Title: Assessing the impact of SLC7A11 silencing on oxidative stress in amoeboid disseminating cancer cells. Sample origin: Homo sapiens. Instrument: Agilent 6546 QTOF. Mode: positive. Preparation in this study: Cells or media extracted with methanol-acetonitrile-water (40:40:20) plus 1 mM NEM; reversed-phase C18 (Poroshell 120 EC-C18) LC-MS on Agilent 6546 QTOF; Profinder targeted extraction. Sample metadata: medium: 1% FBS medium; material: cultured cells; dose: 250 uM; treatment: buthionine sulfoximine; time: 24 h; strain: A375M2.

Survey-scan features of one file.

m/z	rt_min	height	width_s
733.539	0.21	8.1e3	7
523.376	0.22	8.7e3	9
955.699	0.22	8.3e3	8
441.295	0.22	6.4e3	9
728.584	0.22	6.2e3	8
560.468	0.24	2.4e4	4
476.303	0.24	1.2e4	6
520.329	0.24	8.4e3	9
608.381	0.24	7.8e3	7
574.459	0.24	6.6e3	4
288.920	0.26	3.2e4	3
633.464	0.26	2.7e4	4
481.259	0.26	1.8e4	6
220.933	0.26	1.8e4	3
718.516	0.26	1.7e4	3
525.285	0.26	1.7e4	5
305.155	0.26	1.6e4	13
396.258	0.26	1.3e4	4
101.106	0.26	1.3e4	5
569.311	0.26	1.2e4	6
104.106	0.26	1.1e4	4
418.877	0.26	9.5e3	3
564.356	0.26	9.4e3	7
486.864	0.26	9.2e3	5
164.127	0.26	9.0e3	4
613.336	0.26	8.8e3	7
657.363	0.26	8.4e3	7
465.315	0.26	7.7e3	5
475.323	0.26	6.5e3	4
701.389	0.26	6.2e3	3
453.316	0.27	3.1e4	4
282.903	0.27	1.8e4	8
350.890	0.27	1.5e4	5
271.211	0.27	1.3e4	6
217.103	0.27	9.1e3	16
222.101	0.27	7.8e3	3
480.847	0.27	7.4e3	5
116.088	0.27	6.3e3	36
266.926	0.29	7.6e3	7
396.883	0.29	7.3e3	5
140.916	0.31	3.0e4	6
110.008	0.31	2.6e4	10
344.873	0.31	2.4e4	6
355.366	0.31	1.8e4	6
328.896	0.31	1.7e4	6
474.830	0.31	1.2e4	4
128.018	0.31	1.2e4	9
300.336	0.31	1.2e4	11
458.853	0.31	1.0e4	4
162.973	0.31	1.0e4	4
182.961	0.31	7.8e3	5
322.345	0.31	7.2e3	7
170.926	0.31	6.8e3	5
215.920	0.31	6.6e3	5
143.996	0.32	1.8e4	9
186.006	0.34	1.2e4	9
103.955	0.36	2.1e4	13
140.001	0.36	1.3e4	10
126.936	0.39	1.6e4	17
105.953	0.39	1.1e4	13
174.195	0.39	1.0e4	11
328.269	0.39	9.4e3	12
143.153	0.41	3.5e4	10
298.869	0.42	3.2e4	13
320.850	0.42	8.6e3	10
304.885	0.44	7.5e3	12
174.877	0.44	6.9e3	14
282.892	0.46	1.5e4	13
117.930	0.46	1.4e4	14
450.808	0.46	1.1e4	15
118.946	0.46	7.9e3	15
233.890	0.46	7.2e3	12
252.863	0.47	8.4e3	13
456.825	0.47	6.9e3	11
218.889	0.47	6.7e3	17
258.881	0.47	5.8e3	14
236.899	0.51	3.7e4	14
255.943	0.51	7.6e3	20
648.751	0.51	6.7e3	11
214.927	0.52	1.9e4	31
196.915	0.52	1.2e4	8
626.769	0.52	8.5e3	12
218.909	0.52	7.7e3	26
214.251	0.52	6.4e3	7
434.842	0.54	1.2e4	14
302.891	0.54	8.9e3	19
314.878	0.56	9.2e3	13
108.080	0.56	7.8e3	43
420.855	0.59	1.2e4	16
610.802	0.59	8.8e3	10
207.923	0.61	9.6e3	14
612.782	0.61	9.4e3	15
436.821	0.61	7.4e3	14
786.762	0.61	7.0e3	11
396.828	0.62	8.4e3	16
596.815	0.62	8.1e3	70
398.873	0.64	3.5e4	70
105.953	0.64	1.2e4	34
788.744	0.64	1.0e4	21
964.705	0.66	7.4e3	31
590.801	0.67	2.7e4	54
531.405	0.69	1.4e4	20
532.437	0.69	6.7e3	12
124.086	0.71	2.0e4	30
766.764	0.71	1.8e4	46
752.776	0.71	8.7e3	20
772.778	0.71	8.1e3	50
1140.665	0.71	7.6e3	22
402.859	0.71	6.9e3	23
1138.701	0.71	6.3e3	17
126.054	0.72	1.7e4	49
948.741	0.72	6.5e3	43
466.326	0.72	6.1e3	19
574.834	0.74	2.3e4	46
926.760	0.74	1.2e4	30
103.955	0.76	2.7e4	39
750.796	0.76	1.7e4	36
904.780	0.76	1.5e4	25
1080.743	0.76	1.5e4	20
728.817	0.77	2.8e4	23
358.881	0.77	1.3e4	34
1078.762	0.77	7.5e3	35
726.838	0.79	1.4e4	35
1102.721	0.79	1.1e4	27
1316.628	0.79	6.2e3	32
405.845	0.81	1.3e4	53
942.727	0.81	1.2e4	31
902.801	0.81	1.0e4	31
1278.685	0.81	6.3e3	19
581.807	0.82	1.1e4	35
528.896	0.82	1.0e4	26
146.972	0.82	7.3e3	62
1292.671	0.82	5.8e3	29
1118.690	0.84	9.6e3	37
1100.742	0.84	8.0e3	29
374.914	0.86	3.5e4	44
1094.731	0.86	6.4e3	33
352.933	0.87	4.3e4	32
550.871	0.89	2.5e4	42
742.806	0.89	1.8e4	38
1116.709	0.89	8.5e3	36
1140.671	0.89	6.8e3	31
140.949	0.91	3.7e4	53
918.768	0.91	1.0e4	34
177.974	0.91	7.3e3	26
372.870	0.92	1.9e4	76
940.747	0.92	1.2e4	49
1138.688	0.97	6.1e3	40
924.782	0.99	1.0e4	44
100.075	0.99	1.0e4	39
922.005	1.01	2.8e4	86
956.715	1.01	6.9e3	34
946.762	1.01	6.2e3	41
764.785	1.02	1.8e4	52
748.819	1.02	1.1e4	49
396.894	1.07	1.9e4	62
198.961	1.09	1.0e4	11
394.871	1.11	7.7e3	46
375.904	1.12	1.0e4	49
356.892	1.12	8.1e3	68
588.823	1.14	2.4e4	80
572.857	1.14	1.5e4	53
962.729	1.14	7.3e3	59
392.884	1.16	6.3e3	44
923.007	1.17	6.4e3	47
786.767	1.19	9.9e3	70
902.801	1.19	7.2e3	14
956.716	1.21	6.5e3	25
581.810	1.21	6.1e3	10
220.934	1.22	3.0e4	85
770.800	1.26	6.5e3	58
419.085	1.26	6.1e3	51
780.752	1.32	9.4e3	70
594.838	1.32	7.6e3	64
604.790	1.34	1.5e4	91
808.748	1.34	6.0e3	38
418.877	1.39	8.9e3	67
610.805	1.41	1.4e4	67
202.923	1.42	1.4e4	97
136.061	1.51	7.9e3	111
394.850	1.51	7.3e3	83
550.880	1.51	7.0e3	7
412.860	1.54	4.1e4	103
764.800	1.56	6.3e3	5
394.872	1.56	6.0e3	61
802.732	1.57	7.1e3	63
197.923	1.61	6.9e3	98
550.880	1.61	5.8e3	6
201.101	1.72	7.2e3	57
632.785	1.79	6.5e3	87
406.852	1.84	8.0e3	68
242.916	1.86	6.5e3	74
626.769	1.92	9.0e3	86
418.868	1.92	6.7e3	22
212.879	1.97	9.0e3	68
444.799	1.97	7.0e3	67
434.842	2.04	1.5e4	89
230.889	2.04	1.3e4	68
648.750	2.04	6.6e3	73
456.825	2.06	8.0e3	74
